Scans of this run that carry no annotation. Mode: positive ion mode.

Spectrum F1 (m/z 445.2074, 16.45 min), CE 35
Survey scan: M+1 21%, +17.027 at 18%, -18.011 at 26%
244.1461 23 / 270.0551 16 / 288.1808 23 / 289.0858 23 / 306.1326 26 / 307.1423 45 / 347.2577 15 / 373.2158 13 / 397.1828 11 / 401.3245 11 / 412.8625 15 / 417.1901 12 / 427.1289 100 / 436.3603 12

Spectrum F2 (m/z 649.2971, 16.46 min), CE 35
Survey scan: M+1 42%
188.1879 37 / 205.1194 100 / 444.7616 2

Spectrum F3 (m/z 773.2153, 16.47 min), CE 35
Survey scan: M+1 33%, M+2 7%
303.0892 40 / 345.2551 4 / 431.1976 2 / 449.1852 10 / 464.9864 100 / 490.8987 2 / 592.9560 4 / 610.9861 37 / 626.3736 5 / 626.9937 51 / 755.1287 5

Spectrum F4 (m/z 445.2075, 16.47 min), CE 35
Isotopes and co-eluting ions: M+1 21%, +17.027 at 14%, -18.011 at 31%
144.1241 60 / 145.1087 60 / 280.9232 38 / 288.0278 53 / 289.0569 60 / 306.2685 84 / 307.0598 100 / 348.2651 46 / 373.1609 35 / 402.9869 63 / 427.0499 57 / 427.9420 35 / 431.4196 35 / 436.0965 74

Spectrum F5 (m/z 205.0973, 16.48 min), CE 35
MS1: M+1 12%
188.1393 100

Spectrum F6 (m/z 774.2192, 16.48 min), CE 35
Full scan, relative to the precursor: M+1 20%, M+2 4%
303.1606 36 / 304.1768 17 / 448.2870 8 / 449.0821 11 / 450.0875 10 / 464.9479 38 / 466.0713 100 / 610.3027 6 / 611.8486 65 / 612.6850 7 / 627.2319 35 / 628.1102 64 / 737.7757 7 / 756.3144 13

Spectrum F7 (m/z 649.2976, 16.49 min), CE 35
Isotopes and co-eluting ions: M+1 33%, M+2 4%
188.1582 28 / 205.1659 100 / 444.7820 3 / 486.8098 3 / 488.8610 2 / 550.7451 3 / 631.0972 8

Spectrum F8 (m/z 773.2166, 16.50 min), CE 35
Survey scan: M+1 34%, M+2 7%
303.1507 42 / 345.2129 2 / 449.1087 12 / 464.9740 100 / 610.9224 38 / 626.9229 54 / 755.0405 3

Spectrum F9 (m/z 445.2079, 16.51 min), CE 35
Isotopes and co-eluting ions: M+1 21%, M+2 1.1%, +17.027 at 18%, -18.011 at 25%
145.1323 47 / 271.1676 24 / 283.1154 39 / 289.1770 100 / 306.0819 28 / 307.0820 74 / 324.1878 20 / 363.2018 14 / 383.6695 14 / 396.0135 12 / 397.4339 13 / 427.0250 51 / 436.2293 17 / 436.9765 23

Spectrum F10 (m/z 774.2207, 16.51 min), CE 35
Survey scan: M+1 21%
303.1556 31 / 304.0920 24 / 448.1447 7 / 449.0939 9 / 450.2032 21 / 465.0811 47 / 466.0201 100 / 483.0655 8 / 611.3221 35 / 612.1179 27 / 627.2498 32 / 628.0768 50 / 755.4244 8 / 756.2345 9

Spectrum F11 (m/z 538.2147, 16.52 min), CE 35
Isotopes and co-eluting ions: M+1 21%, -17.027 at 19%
155.1377 5 / 197.0554 100 / 359.0537 2 / 520.0387 2

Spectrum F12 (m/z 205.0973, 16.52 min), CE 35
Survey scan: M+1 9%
188.0936 100

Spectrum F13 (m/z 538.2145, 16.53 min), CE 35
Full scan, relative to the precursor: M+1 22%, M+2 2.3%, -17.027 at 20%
155.1112 5 / 197.0848 100 / 358.8502 2

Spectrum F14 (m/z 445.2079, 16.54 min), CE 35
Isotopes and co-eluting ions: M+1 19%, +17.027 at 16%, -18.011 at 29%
144.1048 27 / 257.1605 16 / 282.9456 100 / 284.3510 15 / 288.2793 37 / 289.1695 39 / 306.0989 25 / 307.0341 80 / 341.0825 26 / 387.1754 25 / 425.7663 30 / 427.2053 80 / 433.3421 27 / 435.6932 53

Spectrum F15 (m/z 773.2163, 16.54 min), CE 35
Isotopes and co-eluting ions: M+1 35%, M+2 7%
303.1533 50 / 344.9885 5 / 398.8776 3 / 430.8491 4 / 447.3325 6 / 449.0378 12 / 465.0435 100 / 553.1647 3 / 609.3726 4 / 610.9894 52 / 626.8358 66 / 653.2234 4 / 754.3986 4 / 755.1760 9

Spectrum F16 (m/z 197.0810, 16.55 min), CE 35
155.0289 100

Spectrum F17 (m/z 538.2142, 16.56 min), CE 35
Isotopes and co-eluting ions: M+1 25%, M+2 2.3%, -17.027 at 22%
155.1377 4 / 197.0502 100 / 358.9366 3 / 520.0524 3

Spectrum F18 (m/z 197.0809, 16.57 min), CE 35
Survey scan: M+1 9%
155.0700 100

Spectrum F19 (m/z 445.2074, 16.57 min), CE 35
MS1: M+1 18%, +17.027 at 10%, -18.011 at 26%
273.0824 26 / 280.8341 54 / 283.0808 43 / 288.1622 36 / 289.0648 44 / 299.1114 69 / 307.2314 44 / 349.1598 37 / 383.1775 47 / 399.2169 30 / 401.3617 45 / 413.0930 32 / 427.2975 100 / 430.4746 36

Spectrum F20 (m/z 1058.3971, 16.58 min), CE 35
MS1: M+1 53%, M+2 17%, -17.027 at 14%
1040.4562 100

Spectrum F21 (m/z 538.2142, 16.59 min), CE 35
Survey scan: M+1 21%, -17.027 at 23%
155.0875 6 / 197.0782 100 / 520.1151 3

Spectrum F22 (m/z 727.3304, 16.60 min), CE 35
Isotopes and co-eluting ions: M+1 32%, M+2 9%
206.0764 3 / 207.1386 100 / 513.4759 3 / 540.5330 6 / 553.8023 16 / 560.3056 3 / 565.2718 7 / 585.2825 7 / 622.2748 6 / 644.9310 7 / 681.1019 3 / 708.4299 7 / 709.3669 18 / 710.3300 5

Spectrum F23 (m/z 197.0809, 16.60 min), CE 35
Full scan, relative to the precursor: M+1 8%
155.0938 100

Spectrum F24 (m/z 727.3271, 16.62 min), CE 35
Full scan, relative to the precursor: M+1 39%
285.3192 10 / 522.1040 16 / 546.3077 12 / 550.8901 8 / 553.6408 100 / 579.4383 13 / 582.4630 8 / 605.9283 16 / 634.4901 9 / 638.2814 13 / 681.4929 18 / 691.1703 14 / 709.3871 71 / 710.2921 15

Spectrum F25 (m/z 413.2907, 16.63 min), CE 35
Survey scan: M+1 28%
141.0800 10 / 163.1584 41 / 207.2399 14 / 237.2560 100 / 251.0912 10 / 279.1796 8 / 293.1830 38 / 368.1082 11 / 371.2511 10 / 379.3626 8 / 381.1313 27 / 382.0808 12 / 395.2439 46 / 396.0287 10

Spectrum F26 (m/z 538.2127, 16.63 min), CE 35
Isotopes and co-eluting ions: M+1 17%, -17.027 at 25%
155.0855 5 / 197.1678 100 / 324.9202 2 / 357.0944 2 / 359.0205 3 / 520.2449 8

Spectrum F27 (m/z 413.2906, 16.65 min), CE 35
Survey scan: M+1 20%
163.0163 7 / 190.1617 10 / 207.2646 100 / 237.2170 8 / 292.9728 5 / 395.1836 5 / 405.2485 4

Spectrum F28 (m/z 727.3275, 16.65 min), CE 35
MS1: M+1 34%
409.0183 15 / 469.3119 22 / 488.4622 39 / 499.2526 58 / 507.6057 25 / 525.4916 58 / 577.0365 17 / 584.2114 24 / 591.7700 24 / 621.8159 48 / 622.5285 32 / 683.0936 26 / 708.9326 100 / 713.5560 80

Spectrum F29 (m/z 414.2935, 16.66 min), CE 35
164.1376 2 / 190.0709 8 / 191.0100 7 / 207.1318 97 / 208.2020 100 / 292.7555 3 / 294.1519 2 / 346.1194 19 / 383.3267 3 / 384.2530 2 / 396.4118 12 / 405.7523 10

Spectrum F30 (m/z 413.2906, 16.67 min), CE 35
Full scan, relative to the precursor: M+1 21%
163.1834 100 / 207.2425 47 / 237.0963 77 / 248.1663 19 / 279.0557 12 / 292.9664 75 / 301.2212 19 / 308.1658 19 / 339.4012 12 / 381.1364 30 / 395.1573 84 / 397.1064 13 / 404.3568 25 / 405.2044 26

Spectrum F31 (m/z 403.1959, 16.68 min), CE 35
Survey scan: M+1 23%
245.9615 16 / 269.2115 52 / 310.1187 17 / 319.1696 25 / 325.2325 74 / 335.3969 27 / 343.3237 85 / 356.8869 32 / 358.2330 98 / 362.0748 19 / 367.1628 100 / 385.1910 88

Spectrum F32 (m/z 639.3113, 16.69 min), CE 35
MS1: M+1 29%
190.2232 14 / 207.2580 100 / 437.2546 6 / 459.3411 3 / 463.2420 4 / 477.3113 9 / 487.0122 5 / 549.0906 10 / 558.9548 4 / 571.9891 4 / 580.3077 4 / 593.9156 4 / 621.2158 13 / 627.3275 23

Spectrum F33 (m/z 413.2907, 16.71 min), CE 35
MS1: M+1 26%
163.1449 71 / 207.1428 21 / 237.1191 100 / 293.1375 33 / 308.2665 10 / 317.3666 11 / 345.0517 15 / 349.1744 12 / 354.1599 12 / 367.1844 15 / 377.4400 11 / 381.2705 13 / 395.1672 47 / 396.1970 21

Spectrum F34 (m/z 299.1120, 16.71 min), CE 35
137.1411 100 / 171.1972 3 / 179.1188 5 / 189.9278 2 / 211.1497 3 / 244.8597 2 / 253.1279 28 / 255.2488 5 / 269.9258 4 / 271.1594 6 / 276.2852 2 / 281.1910 28 / 284.2646 3

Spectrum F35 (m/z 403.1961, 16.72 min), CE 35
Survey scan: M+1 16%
182.1159 13 / 209.0397 14 / 244.9499 12 / 270.9393 21 / 282.1593 11 / 283.3350 10 / 313.0140 10 / 339.0766 18 / 346.2881 19 / 357.1721 15 / 367.3038 14 / 375.3584 15 / 385.0929 100 / 386.2453 60

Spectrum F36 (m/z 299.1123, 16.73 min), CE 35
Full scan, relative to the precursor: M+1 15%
137.1243 100 / 155.0481 3 / 179.2242 5 / 201.2014 3 / 213.2710 2 / 214.9844 2 / 218.2536 2 / 236.2368 14 / 239.0730 2 / 253.2516 38 / 256.9785 3 / 271.0428 6 / 281.2417 20 / 282.0496 3

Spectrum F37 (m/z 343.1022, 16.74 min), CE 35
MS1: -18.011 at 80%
163.1575 9 / 181.0782 6 / 273.9963 5 / 274.9680 6 / 279.1896 4 / 280.2047 6 / 297.0689 97 / 298.2493 100 / 305.6828 2 / 307.2991 4 / 323.1419 2 / 325.1901 53

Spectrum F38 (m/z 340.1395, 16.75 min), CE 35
137.1675 8 / 163.1335 41 / 164.0449 10 / 232.2346 8 / 259.1650 30 / 272.1521 100 / 297.3406 8 / 304.3252 9 / 305.2027 50 / 308.1254 8 / 310.2119 19 / 321.0590 18 / 322.0525 32 / 331.2611 20

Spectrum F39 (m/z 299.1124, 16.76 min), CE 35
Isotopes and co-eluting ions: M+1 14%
118.9925 3 / 137.1476 100 / 155.0166 3 / 179.1369 7 / 211.1435 3 / 215.2352 2 / 236.1349 11 / 243.0153 4 / 253.2157 21 / 255.1808 4 / 257.2292 3 / 271.1310 2 / 281.0223 13 / 282.0950 2

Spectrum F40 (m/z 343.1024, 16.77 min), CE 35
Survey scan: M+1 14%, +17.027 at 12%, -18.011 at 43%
133.1490 2 / 163.0523 14 / 165.1906 4 / 181.1985 3 / 249.1559 2 / 279.1168 4 / 280.2132 3 / 297.0896 85 / 298.0697 100 / 314.7142 3 / 319.9813 3 / 324.3775 2 / 325.0192 45 / 333.9911 5

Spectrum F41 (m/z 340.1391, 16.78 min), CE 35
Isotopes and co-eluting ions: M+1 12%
137.1178 11 / 163.1117 18 / 164.1368 5 / 259.0436 21 / 272.0985 100 / 294.0621 4 / 304.2502 5 / 305.1907 34 / 310.0992 9 / 321.0605 6 / 322.1358 21 / 323.0396 6 / 331.2604 21 / 332.3224 4

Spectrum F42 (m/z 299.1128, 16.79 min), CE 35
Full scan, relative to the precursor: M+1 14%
116.9249 3 / 137.1059 100 / 177.1171 3 / 179.0089 3 / 182.1297 3 / 211.1620 12 / 239.1075 4 / 252.9990 44 / 254.1025 8 / 255.1331 2 / 257.0555 3 / 271.1562 8 / 281.2182 27 / 290.3033 4

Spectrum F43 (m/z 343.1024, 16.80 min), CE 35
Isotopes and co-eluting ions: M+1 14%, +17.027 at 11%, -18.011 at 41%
163.1330 10 / 175.1125 4 / 180.9422 3 / 249.2001 3 / 262.2540 5 / 275.1148 5 / 279.3011 3 / 280.1277 6 / 297.1611 87 / 298.2131 100 / 315.2986 3 / 325.1373 38 / 333.6809 2 / 334.7078 4

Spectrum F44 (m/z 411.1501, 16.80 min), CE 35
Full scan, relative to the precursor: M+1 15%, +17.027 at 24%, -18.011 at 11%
248.9622 15 / 261.7153 17 / 322.3060 13 / 347.2421 49 / 351.0565 38 / 359.0341 17 / 364.3083 19 / 366.8302 15 / 373.3379 16 / 374.2926 20 / 383.2152 21 / 393.3497 100 / 396.3686 18 / 402.3852 22

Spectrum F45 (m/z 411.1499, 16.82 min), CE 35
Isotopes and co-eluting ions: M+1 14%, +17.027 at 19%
228.9745 26 / 230.8958 30 / 332.1918 15 / 342.2194 21 / 343.1164 19 / 347.0883 16 / 351.2589 16 / 353.0785 14 / 356.2093 20 / 365.2034 28 / 365.9778 18 / 375.2197 35 / 393.1987 100 / 400.3038 31

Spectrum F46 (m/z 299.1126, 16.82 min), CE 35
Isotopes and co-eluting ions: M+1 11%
137.1302 100 / 179.1760 18 / 208.9547 9 / 211.1337 10 / 225.1117 10 / 236.2197 8 / 237.1136 7 / 253.0950 31 / 254.2337 23 / 255.1483 7 / 281.1035 35 / 282.3403 8 / 284.2046 7 / 289.8893 8

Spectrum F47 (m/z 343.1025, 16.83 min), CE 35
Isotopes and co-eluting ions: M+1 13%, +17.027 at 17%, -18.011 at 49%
163.1743 29 / 179.9984 8 / 181.1433 18 / 244.0459 7 / 275.0750 11 / 280.9517 10 / 284.2130 10 / 297.0547 64 / 298.2058 100 / 324.3615 6 / 325.0999 80 / 334.1698 13 / 334.8623 6 / 336.8076 6

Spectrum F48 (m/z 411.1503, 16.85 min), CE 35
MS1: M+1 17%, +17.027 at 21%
250.3099 18 / 292.0051 15 / 320.2566 18 / 328.9580 23 / 351.1888 19 / 353.3476 37 / 364.9776 30 / 366.1877 31 / 381.2478 15 / 383.3952 14 / 393.1528 100 / 394.2289 22 / 402.3375 48 / 405.3434 19

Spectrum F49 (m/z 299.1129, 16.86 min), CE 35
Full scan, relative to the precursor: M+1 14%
137.1470 69 / 179.0375 76 / 196.0690 33 / 206.2071 12 / 209.1813 10 / 211.0354 9 / 239.2348 29 / 253.1517 100 / 255.1569 27 / 263.0797 24 / 267.2681 14 / 271.1445 37 / 281.1489 71 / 285.1690 13

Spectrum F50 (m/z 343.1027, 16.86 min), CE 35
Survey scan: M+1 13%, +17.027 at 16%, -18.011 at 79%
181.1871 18 / 240.2224 7 / 243.1283 17 / 265.2885 7 / 274.2383 23 / 275.0889 21 / 285.9647 6 / 297.0153 41 / 298.2021 50 / 314.6682 6 / 316.1978 7 / 318.8327 8 / 325.0713 100 / 334.2992 20

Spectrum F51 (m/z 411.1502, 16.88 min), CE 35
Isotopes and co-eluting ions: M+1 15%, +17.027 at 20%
235.0109 37 / 249.1357 38 / 309.2451 27 / 324.0351 13 / 342.9846 45 / 350.8971 19 / 353.2142 23 / 375.2604 14 / 379.3844 25 / 382.8496 22 / 393.1967 100 / 394.3258 37 / 399.9177 71 / 401.9464 41

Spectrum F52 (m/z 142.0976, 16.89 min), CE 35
56.9951 3 / 96.1232 12 / 97.0245 6 / 98.0144 100 / 101.1148 14 / 108.1102 3 / 114.1400 24 / 123.0797 3 / 124.0782 54 / 127.9343 8

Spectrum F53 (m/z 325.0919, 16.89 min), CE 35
145.0555 3 / 163.1004 100 / 181.0254 25 / 268.1646 22 / 269.2536 6 / 307.0608 3 / 308.1667 4

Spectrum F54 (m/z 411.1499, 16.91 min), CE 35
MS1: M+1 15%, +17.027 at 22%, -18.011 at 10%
235.1804 38 / 249.1185 30 / 255.2201 7 / 290.8992 8 / 297.0383 12 / 323.1807 11 / 325.3629 14 / 341.9506 23 / 343.0134 10 / 353.1127 20 / 365.2152 8 / 392.2624 12 / 393.0534 100 / 402.9288 28

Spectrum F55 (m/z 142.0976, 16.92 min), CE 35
60.0528 16 / 85.9283 3 / 97.9894 100 / 99.1093 39 / 100.9662 3 / 108.1297 17 / 119.0928 15 / 120.0103 2 / 123.9874 35 / 125.1166 32 / 131.0802 4 / 133.0632 5

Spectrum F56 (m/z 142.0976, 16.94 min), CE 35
98.0589 100 / 114.1031 15 / 124.1279 33 / 128.0611 5 / 131.1083 6

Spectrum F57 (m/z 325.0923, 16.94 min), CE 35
145.1431 4 / 163.0573 100 / 181.0806 25 / 268.1987 27 / 269.2094 6 / 307.0672 3 / 308.1196 5

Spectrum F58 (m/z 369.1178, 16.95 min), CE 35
177.1641 67 / 249.0799 6 / 279.0276 10 / 281.1985 10 / 302.9894 11 / 307.0509 6 / 309.0953 6 / 321.1116 15 / 323.1153 8 / 328.2816 8 / 333.1168 38 / 351.0959 100 / 355.1518 7 / 360.3338 9

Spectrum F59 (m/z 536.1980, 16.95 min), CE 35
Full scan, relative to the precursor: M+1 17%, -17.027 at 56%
163.1858 3 / 177.1522 35 / 195.0170 100 / 235.0505 3 / 324.9476 16 / 339.1614 7 / 354.9216 3 / 355.9402 8 / 374.2682 3 / 464.7484 3 / 500.5289 8 / 501.1840 4 / 518.0853 17 / 518.7029 19

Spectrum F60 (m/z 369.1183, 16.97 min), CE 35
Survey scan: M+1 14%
145.0636 4 / 177.0941 100 / 272.2791 6 / 274.9451 4 / 279.1749 8 / 293.0386 4 / 303.0067 5 / 309.1594 4 / 321.0839 8 / 327.2851 4 / 328.3959 5 / 332.9905 23 / 350.9747 74 / 360.0094 6

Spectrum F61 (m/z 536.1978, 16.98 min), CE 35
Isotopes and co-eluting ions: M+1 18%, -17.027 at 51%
177.1305 37 / 195.0807 100 / 270.9622 3 / 288.8814 4 / 325.0649 16 / 338.8445 13 / 364.2308 3 / 406.3618 3 / 464.8089 3 / 483.0908 3 / 500.6564 13 / 516.9214 2 / 517.7927 4 / 518.5824 36

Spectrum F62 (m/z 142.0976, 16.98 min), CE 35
54.9251 3 / 56.0745 8 / 98.0557 100 / 108.0608 9 / 114.0611 17 / 124.1478 34

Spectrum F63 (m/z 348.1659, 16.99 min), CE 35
135.9975 12 / 151.1134 44 / 232.1751 12 / 247.2619 11 / 302.1484 21 / 304.8764 58 / 312.2348 14 / 314.9823 11 / 321.0858 15 / 330.1776 100 / 331.1578 12 / 338.8802 12 / 339.7340 34 / 340.3649 21

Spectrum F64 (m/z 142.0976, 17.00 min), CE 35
72.0895 2 / 97.0811 5 / 97.9961 100 / 100.1229 15 / 101.1250 2 / 109.9137 7 / 114.1313 21 / 115.0265 4 / 124.1290 45 / 125.1471 14

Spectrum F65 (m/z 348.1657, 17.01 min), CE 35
151.0890 100 / 222.0924 9 / 224.0313 10 / 227.0742 13 / 232.0347 14 / 238.9994 13 / 246.0139 10 / 250.2794 14 / 261.1826 14 / 302.2457 12 / 303.2703 11 / 312.3474 19 / 325.3083 13 / 330.1354 97

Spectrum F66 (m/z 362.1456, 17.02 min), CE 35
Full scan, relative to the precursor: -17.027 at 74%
123.0982 16 / 165.0611 47 / 180.1650 25 / 183.0113 100 / 200.1237 11 / 225.1285 7 / 230.9590 9 / 249.0160 51 / 273.1203 10 / 291.1795 31 / 309.0021 35 / 326.9871 8 / 344.1664 14 / 344.9749 39

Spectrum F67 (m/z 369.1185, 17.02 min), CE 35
177.2030 19 / 182.1200 3 / 249.1191 5 / 266.9666 5 / 275.2374 2 / 279.1060 5 / 287.1651 2 / 293.2495 4 / 309.0497 6 / 321.1517 6 / 325.2962 4 / 327.0772 4 / 332.9728 23 / 351.1075 100

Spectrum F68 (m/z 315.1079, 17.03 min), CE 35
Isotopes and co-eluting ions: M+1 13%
153.1406 100 / 177.2187 25 / 191.1621 16 / 201.2162 6 / 218.8569 9 / 255.2174 18 / 267.1992 11 / 269.1796 17 / 271.0916 8 / 272.9523 33 / 274.0560 7 / 287.1394 42 / 297.1393 74 / 306.0546 7

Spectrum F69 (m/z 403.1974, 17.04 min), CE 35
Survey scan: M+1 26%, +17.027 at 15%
155.9202 8 / 241.0469 12 / 268.2932 7 / 281.2159 10 / 281.9805 23 / 285.3117 8 / 319.1062 9 / 333.2019 100 / 335.1944 41 / 359.2294 13 / 361.1324 36 / 362.0047 8 / 367.1404 8 / 385.0967 40

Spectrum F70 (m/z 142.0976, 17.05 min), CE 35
98.0096 100 / 101.1393 2 / 113.9731 14 / 124.1361 38

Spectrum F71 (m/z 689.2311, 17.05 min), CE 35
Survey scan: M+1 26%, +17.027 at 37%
251.1467 27 / 356.4115 34 / 483.2158 33 / 501.2415 26 / 527.5291 27 / 530.3030 33 / 531.0784 29 / 568.3224 34 / 595.5699 34 / 623.8341 37 / 642.3293 25 / 645.2817 31 / 654.3001 26 / 671.3093 100

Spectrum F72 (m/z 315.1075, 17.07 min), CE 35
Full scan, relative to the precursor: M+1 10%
121.9949 5 / 149.9828 5 / 153.1214 86 / 191.0110 11 / 248.9388 10 / 251.0950 4 / 255.2597 28 / 267.2514 21 / 269.1577 8 / 271.1033 8 / 273.0267 11 / 274.0513 6 / 286.9910 14 / 297.2627 100

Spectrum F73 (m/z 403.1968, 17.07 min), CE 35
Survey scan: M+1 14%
203.2358 18 / 241.0014 42 / 328.7464 24 / 331.0535 20 / 332.2123 23 / 333.3562 72 / 337.1846 53 / 353.6520 17 / 357.4222 35 / 361.1648 23 / 372.6919 39 / 385.1547 81 / 388.0262 26 / 393.7857 100

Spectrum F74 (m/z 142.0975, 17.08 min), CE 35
57.0675 3 / 58.0602 4 / 59.9569 12 / 96.9960 3 / 98.0710 100 / 99.1233 4 / 100.1198 10 / 114.0848 21 / 115.0938 3 / 124.0070 13 / 140.0902 9

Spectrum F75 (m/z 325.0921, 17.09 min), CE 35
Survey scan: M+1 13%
145.1135 4 / 163.0692 100 / 181.0129 25 / 268.1391 32 / 269.2592 7 / 307.1742 3

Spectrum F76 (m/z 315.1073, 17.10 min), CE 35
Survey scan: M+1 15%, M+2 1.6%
153.0775 100 / 187.1224 2 / 243.0208 2 / 255.3194 22 / 267.0922 7 / 269.1436 4 / 271.7550 3 / 273.2841 2 / 287.1001 9 / 297.2469 47

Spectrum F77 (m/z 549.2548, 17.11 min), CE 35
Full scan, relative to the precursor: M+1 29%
207.2104 55 / 386.0337 21 / 387.0125 100 / 461.3372 27 / 483.2239 26 / 495.2470 24 / 503.0721 20 / 513.3877 22 / 517.4601 30 / 530.4096 24 / 531.3174 62 / 533.1990 19 / 537.3159 28 / 539.7333 24

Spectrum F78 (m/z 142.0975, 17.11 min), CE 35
98.0804 100 / 100.9961 3 / 114.1163 16 / 118.8645 7

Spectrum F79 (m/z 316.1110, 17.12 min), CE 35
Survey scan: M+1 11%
145.1667 10 / 181.2273 14 / 192.1953 13 / 252.0373 12 / 256.0942 52 / 270.1035 27 / 274.0441 21 / 277.9674 26 / 280.3191 12 / 289.2907 12 / 296.1511 17 / 298.2714 100 / 299.1339 37 / 302.2427 11

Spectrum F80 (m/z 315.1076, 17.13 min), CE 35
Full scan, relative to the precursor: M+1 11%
153.1367 78 / 205.8258 6 / 211.1416 7 / 225.1602 8 / 227.1855 6 / 249.1476 13 / 254.9734 36 / 267.1688 17 / 269.1360 5 / 272.9855 11 / 285.1182 4 / 287.1667 33 / 297.2100 100 / 298.2661 4

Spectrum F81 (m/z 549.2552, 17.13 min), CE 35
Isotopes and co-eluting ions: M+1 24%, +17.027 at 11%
189.1569 17 / 207.0096 69 / 224.9971 37 / 369.0453 30 / 386.9890 88 / 392.3719 18 / 499.9579 29 / 512.7825 26 / 526.6675 18 / 530.4705 30 / 531.2684 100 / 537.3095 23 / 539.6780 16 / 542.5178 27

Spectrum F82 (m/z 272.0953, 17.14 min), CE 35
121.1271 6 / 151.1708 77 / 190.0785 7 / 206.1066 7 / 210.2619 9 / 212.1084 26 / 224.7421 6 / 226.1581 24 / 227.9277 16 / 240.0882 8 / 243.8756 18 / 249.1320 6 / 254.1852 100 / 263.1467 13

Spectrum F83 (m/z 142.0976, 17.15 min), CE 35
60.0299 10 / 98.0808 100 / 107.9970 3 / 109.0949 11 / 113.1200 4 / 124.1172 32

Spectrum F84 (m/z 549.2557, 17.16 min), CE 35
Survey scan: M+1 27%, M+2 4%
189.1447 21 / 207.1806 66 / 224.8764 86 / 368.9974 37 / 387.2012 84 / 426.4221 17 / 493.4904 18 / 511.7991 35 / 521.1013 19 / 522.6680 22 / 530.4127 50 / 531.2888 100 / 532.2634 20 / 537.2675 17

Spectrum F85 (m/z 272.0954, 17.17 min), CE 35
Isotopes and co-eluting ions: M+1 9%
110.1270 6 / 147.1500 5 / 151.1925 100 / 168.0777 5 / 178.1384 4 / 189.2412 5 / 206.0019 4 / 226.2341 6 / 228.0931 7 / 242.1584 7 / 244.0893 16 / 254.0585 38 / 255.0831 5 / 257.0802 5

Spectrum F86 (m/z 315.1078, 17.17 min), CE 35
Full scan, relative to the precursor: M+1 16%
115.1569 16 / 152.9826 30 / 162.1288 20 / 204.2149 14 / 249.1929 40 / 254.9168 41 / 258.7072 14 / 271.2130 11 / 273.3077 57 / 283.2820 26 / 287.1091 65 / 297.1971 100 / 298.2581 22 / 301.8544 14

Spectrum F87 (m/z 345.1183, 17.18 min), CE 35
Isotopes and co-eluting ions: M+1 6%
169.1732 17 / 183.2219 25 / 214.0482 28 / 223.1166 13 / 245.2534 14 / 281.0685 15 / 299.1506 18 / 309.2774 35 / 316.9761 21 / 318.1017 15 / 326.2371 23 / 327.1218 100 / 328.3100 43 / 336.0184 44

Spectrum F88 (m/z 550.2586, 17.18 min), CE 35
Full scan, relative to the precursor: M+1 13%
185.2268 9 / 378.0163 11 / 388.1637 12 / 403.2972 50 / 419.2344 21 / 431.1295 100 / 454.6627 10 / 463.4457 22 / 509.7313 10 / 512.2849 11 / 513.0873 12 / 514.0128 10 / 523.3953 11 / 532.1124 96

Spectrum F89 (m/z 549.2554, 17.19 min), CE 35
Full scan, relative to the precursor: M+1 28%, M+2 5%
207.0595 86 / 225.0336 66 / 349.1343 20 / 369.2600 29 / 386.2097 31 / 387.0826 100 / 399.2067 25 / 417.2303 57 / 418.1858 35 / 493.2255 19 / 513.3046 61 / 530.2965 35 / 531.1148 98 / 536.8856 38

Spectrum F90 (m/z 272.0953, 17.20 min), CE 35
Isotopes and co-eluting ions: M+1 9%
147.1833 3 / 151.0633 100 / 168.0975 3 / 175.9843 6 / 177.2038 7 / 203.2404 5 / 206.0544 4 / 212.2492 12 / 214.1824 3 / 226.1320 9 / 227.0853 3 / 244.0293 12 / 254.1057 36 / 255.1297 4

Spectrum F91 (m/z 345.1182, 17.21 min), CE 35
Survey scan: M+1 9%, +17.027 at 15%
183.1891 32 / 214.2388 13 / 277.2018 12 / 283.0331 8 / 299.1597 28 / 304.2343 10 / 309.2168 14 / 322.2632 11 / 326.2738 11 / 327.1863 100 / 328.2329 15 / 330.2087 11 / 336.2073 38 / 337.3334 22

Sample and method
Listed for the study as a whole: Solanum lycopersicum, Solanum peruvianum, Solanum pennellii, Solanum galapagense
Instrument: LTQ-FT (Thermo Fisher Scientific)
This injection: tissue: fruit; cultivar: LA0372; organism: Solanum peruvianum
Dataset: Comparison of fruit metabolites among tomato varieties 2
